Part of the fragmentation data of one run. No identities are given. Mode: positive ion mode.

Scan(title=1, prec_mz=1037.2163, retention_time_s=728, m_z=[99.0792, 115.0736, 117.0889, 157.1016, 157.1182, 175.1296, 177.1160, 186.1205, 206.1356, 215.1419, 233.1701, 389.2442, 447.2856, 505.3255, 563.3657, 621.4062, 622.4106, 679.4458, 680.4497, 737.4885, 738.4938, 795.5296, 796.5302, 853.5686, 854.5702, 911.6091, 912.6120, 969.6486], intensity=[42, 36, 96, 48, 62, 92, 27, 65, 37, 36, 65, 47, 72, 64, 65, 84, 28, 88, 28, 99, 38, 100, 40, 82, 38, 59, 34, 39])

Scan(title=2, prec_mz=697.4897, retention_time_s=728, m_z=[117.0888, 175.1294, 186.1204, 313.1923, 342.2128, 351.2185, 371.2345, 380.2381, 380.7403, 389.2425, 409.2594, 409.7609, 438.2797, 438.7814, 447.2831, 467.3000, 467.8011, 496.3195, 496.8210, 505.3248, 525.3401, 525.8433, 554.3608, 554.8606, 563.3648, 583.3792, 621.4050, 679.4480], intensity=[27, 23, 21, 23, 18, 32, 20, 67, 26, 41, 93, 42, 100, 43, 57, 88, 46, 70, 35, 33, 63, 27, 35, 21, 21, 24, 22, 22])

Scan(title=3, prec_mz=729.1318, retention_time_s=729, m_z=[706.1346, 706.4692, 706.8036, 707.1387, 707.4713, 707.8083], intensity=[79, 100, 73, 38, 13, 4])

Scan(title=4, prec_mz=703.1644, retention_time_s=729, m_z=[117.0889, 313.1918, 351.2184, 371.2332, 380.2393, 380.7397, 389.2433, 409.2590, 409.7598, 438.2793, 438.7814, 447.2834, 467.2996, 467.8010, 496.3197, 496.8219, 505.3246, 525.3403, 525.8417, 554.3602, 554.8626, 563.3652, 583.3809, 583.8825, 621.4070, 622.4116, 679.4475, 680.4489], intensity=[29, 23, 34, 26, 62, 28, 53, 84, 48, 95, 44, 74, 100, 55, 81, 54, 61, 57, 44, 48, 31, 47, 31, 24, 63, 23, 69, 27])

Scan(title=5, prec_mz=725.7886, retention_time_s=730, m_z=[706.1352, 706.4697, 706.8036, 707.1390, 707.4717, 707.8106], intensity=[94, 100, 61, 28, 11, 3])

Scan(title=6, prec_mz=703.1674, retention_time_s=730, m_z=[117.0888, 186.1196, 351.2179, 371.2336, 380.2373, 380.7402, 389.2440, 409.2598, 409.7604, 438.2797, 438.7815, 447.2846, 467.3006, 467.8017, 496.3200, 496.8213, 497.3222, 505.3250, 525.3416, 525.8425, 554.3620, 554.8630, 563.3677, 583.3810, 583.8837, 621.4070, 679.4479, 680.4539], intensity=[31, 27, 34, 25, 46, 35, 55, 88, 44, 92, 54, 75, 100, 56, 81, 45, 25, 64, 66, 42, 43, 30, 49, 32, 29, 58, 64, 26])

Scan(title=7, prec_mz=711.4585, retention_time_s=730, m_z=[115.0725, 117.0892, 157.1013, 249.0587, 307.0991, 365.1384, 389.2447, 447.2860, 481.2222, 505.3237, 539.2604, 563.3659, 621.4007, 679.4459, 686.7957, 687.1206, 687.4565, 706.8026, 707.1399, 707.4725, 707.8079, 708.1403, 708.4728, 711.4619], intensity=[2, 3, 3, 2, 2, 2, 2, 5, 3, 6, 2, 5, 5, 5, 5, 6, 4, 6, 6, 32, 100, 37, 7, 20])

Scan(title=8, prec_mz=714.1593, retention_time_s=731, m_z=[115.0703, 117.0893, 174.0694, 175.1281, 186.1202, 209.0235, 331.2050, 365.1377, 389.2397, 425.1736, 438.2843, 447.2848, 467.2972, 467.7942, 496.3236, 505.3253, 525.3360, 554.3660, 563.3727, 621.4110, 622.4124, 679.4468, 680.4539, 711.1226, 711.4600, 711.7917, 712.1285, 712.4562], intensity=[9, 12, 8, 11, 8, 8, 6, 7, 13, 6, 7, 18, 8, 6, 6, 9, 7, 6, 12, 21, 9, 13, 7, 10, 75, 100, 72, 41])

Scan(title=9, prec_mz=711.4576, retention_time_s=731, m_z=[99.0805, 117.0875, 157.1196, 174.0685, 175.1275, 203.0891, 249.0628, 365.1414, 389.2489, 447.2887, 481.2177, 505.3243, 563.3619, 621.4043, 622.4058, 679.4501, 686.7899, 687.1262, 687.4550, 706.4684, 706.8092, 707.1362, 707.4708, 707.8071, 708.1422, 708.4777, 708.8134, 711.4600], intensity=[2, 3, 3, 4, 2, 3, 3, 3, 2, 4, 2, 4, 5, 6, 2, 5, 2, 2, 2, 4, 4, 9, 32, 100, 36, 11, 4, 20])

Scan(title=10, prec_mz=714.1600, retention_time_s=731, m_z=[99.0810, 117.0888, 157.1179, 166.1241, 175.0705, 209.0324, 313.1913, 365.1387, 367.1374, 389.2477, 409.7662, 423.1782, 438.2839, 447.2874, 496.3181, 505.3255, 525.3365, 539.2540, 563.3627, 621.4089, 622.4080, 679.4494, 680.4369, 711.1365, 711.4614, 711.7924, 712.1288, 712.4657], intensity=[5, 9, 6, 5, 5, 5, 5, 5, 5, 10, 5, 5, 5, 16, 6, 16, 6, 5, 17, 12, 7, 14, 5, 9, 67, 100, 77, 31])

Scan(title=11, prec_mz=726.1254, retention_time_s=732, m_z=[706.1347, 706.4700, 706.8044, 707.1387, 707.4744, 707.8115], intensity=[86, 100, 59, 23, 10, 2])

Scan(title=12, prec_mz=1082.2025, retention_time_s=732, m_z=[101.0693, 1047.7069, 1048.2091, 1048.7119, 1049.2113, 1049.7140, 1050.2157], intensity=[4, 88, 100, 65, 33, 14, 4])

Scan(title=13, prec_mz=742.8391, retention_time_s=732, m_z=[86.0965, 132.0999, 186.1196, 380.2344, 389.2432, 409.2625, 438.2796, 438.7798, 447.2816, 467.2994, 496.3210, 505.3285, 525.3463, 563.3688, 679.4526, 680.4463, 706.1362, 706.4713, 706.8030, 707.1371, 707.4825, 737.4910, 738.4905, 740.1570, 740.4179, 740.4909, 740.8276, 741.1600], intensity=[9, 41, 5, 4, 6, 6, 10, 4, 6, 4, 6, 6, 5, 5, 5, 4, 50, 59, 26, 10, 9, 6, 4, 81, 4, 100, 72, 42])

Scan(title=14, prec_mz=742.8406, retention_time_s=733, m_z=[86.0944, 117.0872, 132.0998, 186.1226, 233.1707, 380.2381, 389.2435, 409.2592, 438.2812, 447.2861, 467.2961, 467.8018, 496.3212, 496.8286, 505.3267, 563.3652, 621.4083, 679.4523, 706.1335, 706.4717, 706.8036, 707.1417, 707.4697, 737.4833, 740.1581, 740.4914, 740.8268, 741.1616], intensity=[6, 4, 37, 3, 4, 6, 5, 5, 4, 9, 7, 3, 3, 3, 5, 5, 5, 6, 43, 55, 30, 15, 4, 6, 72, 100, 60, 40])

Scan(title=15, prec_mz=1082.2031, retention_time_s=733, m_z=[101.0692, 175.1286, 1047.7087, 1048.2086, 1048.7102, 1049.2117, 1049.7146, 1050.2157, 1078.7302], intensity=[4, 2, 91, 100, 68, 40, 14, 4, 2])

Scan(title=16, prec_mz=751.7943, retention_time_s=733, m_z=[706.1368, 706.4709, 706.8061, 707.1408, 707.4712, 707.8061, 749.8200], intensity=[80, 100, 62, 30, 12, 4, 3])

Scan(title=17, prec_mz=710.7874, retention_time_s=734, m_z=[706.4730, 706.8040, 707.1387, 707.4730, 707.8073, 708.1425], intensity=[4, 19, 100, 57, 24, 7])

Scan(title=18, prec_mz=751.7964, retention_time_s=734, m_z=[706.1365, 706.3716, 706.4691, 706.8028, 707.1403, 707.4711, 707.8013, 725.8192, 749.4906], intensity=[80, 3, 100, 68, 33, 14, 2, 3, 2])

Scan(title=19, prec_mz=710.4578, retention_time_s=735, m_z=[706.4707, 706.8048, 707.1389, 707.4737, 707.8087, 708.1422], intensity=[15, 100, 68, 32, 10, 3])

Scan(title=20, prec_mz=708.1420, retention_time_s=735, m_z=[706.1362, 706.4707], intensity=[85, 100])

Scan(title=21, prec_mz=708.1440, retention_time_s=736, m_z=[706.1360, 706.4708], intensity=[84, 100])

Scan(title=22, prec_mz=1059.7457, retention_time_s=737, m_z=[99.0779, 117.0885, 157.1048, 157.1193, 175.1295, 186.1220, 206.1324, 233.1701, 389.2494, 447.2841, 505.3236, 563.3651, 621.4027, 679.4501, 680.4490, 737.4896, 795.5256, 853.5701, 854.5764, 911.6142, 969.6536, 1055.6973, 1056.1962, 1056.6986, 1057.1995, 1057.7019, 1058.2002, 1059.7468], intensity=[4, 6, 4, 6, 7, 4, 3, 5, 4, 5, 5, 6, 6, 7, 4, 9, 6, 7, 3, 4, 4, 49, 100, 78, 48, 19, 7, 14])

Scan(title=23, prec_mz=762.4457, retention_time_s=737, m_z=[706.1343, 706.3611, 706.4702, 706.5594, 706.6398, 706.8031, 707.1383, 707.4746, 707.8120, 708.1422, 740.1610, 740.4911, 740.8275, 741.1612, 741.4977], intensity=[95, 3, 100, 3, 2, 66, 38, 12, 4, 2, 6, 9, 8, 4, 2])

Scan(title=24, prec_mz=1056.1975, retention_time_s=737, m_z=[117.0879, 157.1188, 175.1292, 186.1223, 206.1342, 233.1714, 389.2513, 447.2821, 505.3256, 563.3655, 621.4074, 679.4467, 680.4526, 706.1368, 706.4698, 706.8052, 737.4879, 738.4940, 795.5300, 796.5446, 853.5668, 911.6118, 912.6157, 969.6508, 1027.6764, 1053.6914, 1054.1799, 1056.1946], intensity=[6, 4, 7, 4, 2, 4, 3, 2, 5, 4, 3, 3, 2, 3, 4, 2, 5, 2, 5, 2, 5, 4, 2, 3, 2, 2, 3, 100])

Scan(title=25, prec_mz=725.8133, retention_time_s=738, m_z=[409.2577, 438.2792, 447.2873, 467.2998, 505.3273, 679.4456, 706.1356, 706.4714, 706.8047, 707.1390, 707.4715, 707.8057, 725.8177], intensity=[2, 2, 3, 3, 2, 2, 90, 100, 62, 25, 11, 2, 80])

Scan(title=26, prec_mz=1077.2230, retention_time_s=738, m_z=[117.0900, 175.1300, 447.2827, 505.3272, 563.3668, 679.4440, 737.4876, 795.5317, 853.5720, 911.6122, 1047.7098, 1048.2102, 1048.7104, 1049.2146, 1049.7155, 1074.7557, 1075.7162, 1077.2302], intensity=[2, 2, 2, 2, 3, 3, 3, 4, 4, 2, 82, 86, 48, 21, 4, 2, 3, 100])

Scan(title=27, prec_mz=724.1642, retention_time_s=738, m_z=[380.2390, 389.2461, 409.2603, 409.7626, 438.2798, 447.2870, 467.3009, 496.3180, 525.3444, 554.3610, 563.3693, 621.4114, 679.4492, 706.1356, 706.4710, 706.8050, 707.1384, 707.4756], intensity=[2, 3, 4, 2, 3, 3, 4, 3, 2, 3, 3, 3, 2, 100, 98, 62, 21, 6])

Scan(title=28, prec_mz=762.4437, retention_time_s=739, m_z=[132.0990, 706.1358, 706.4715, 706.8039, 707.1376, 707.4735, 707.8092, 725.4813, 740.1557, 740.4915, 740.8248, 741.1610], intensity=[2, 84, 100, 63, 31, 8, 3, 3, 8, 13, 10, 5])

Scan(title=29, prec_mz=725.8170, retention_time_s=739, m_z=[117.0886, 351.2190, 380.2407, 389.2457, 409.2625, 409.7627, 438.2803, 438.7823, 447.2868, 467.3026, 467.8018, 496.3199, 505.3255, 525.3395, 525.8428, 554.3633, 563.3669, 583.3852, 621.4078, 679.4521, 706.1376, 706.4716, 706.8057, 707.1394, 707.4761, 707.8130, 725.8184], intensity=[1, 1, 2, 1, 3, 1, 2, 1, 2, 3, 1, 2, 1, 1, 1, 1, 1, 1, 1, 2, 45, 45, 28, 13, 4, 1, 100])

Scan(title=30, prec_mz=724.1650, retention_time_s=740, m_z=[117.0891, 175.1298, 380.2393, 389.2445, 409.2595, 409.7618, 438.2799, 438.7847, 447.2852, 467.3017, 467.8046, 496.3195, 496.8217, 505.3286, 525.3417, 525.8444, 554.3627, 563.3687, 583.3823, 612.4008, 621.4077, 679.4510, 680.4536, 706.1373, 706.4706, 706.8060, 707.1394, 707.4733], intensity=[3, 3, 5, 6, 7, 4, 12, 4, 7, 8, 5, 7, 5, 6, 7, 4, 4, 4, 3, 3, 6, 7, 3, 100, 98, 56, 21, 8])

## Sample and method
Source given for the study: food fermentation metagenome
Instrument: maXis
Preparation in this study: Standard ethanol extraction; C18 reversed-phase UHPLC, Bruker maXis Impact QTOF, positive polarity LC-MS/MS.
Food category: Yeast
Material: European Ale Yeast
Extract: ethanol
Method: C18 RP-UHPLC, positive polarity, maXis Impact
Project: GFOP - Food - Plate18 fermentedLQ
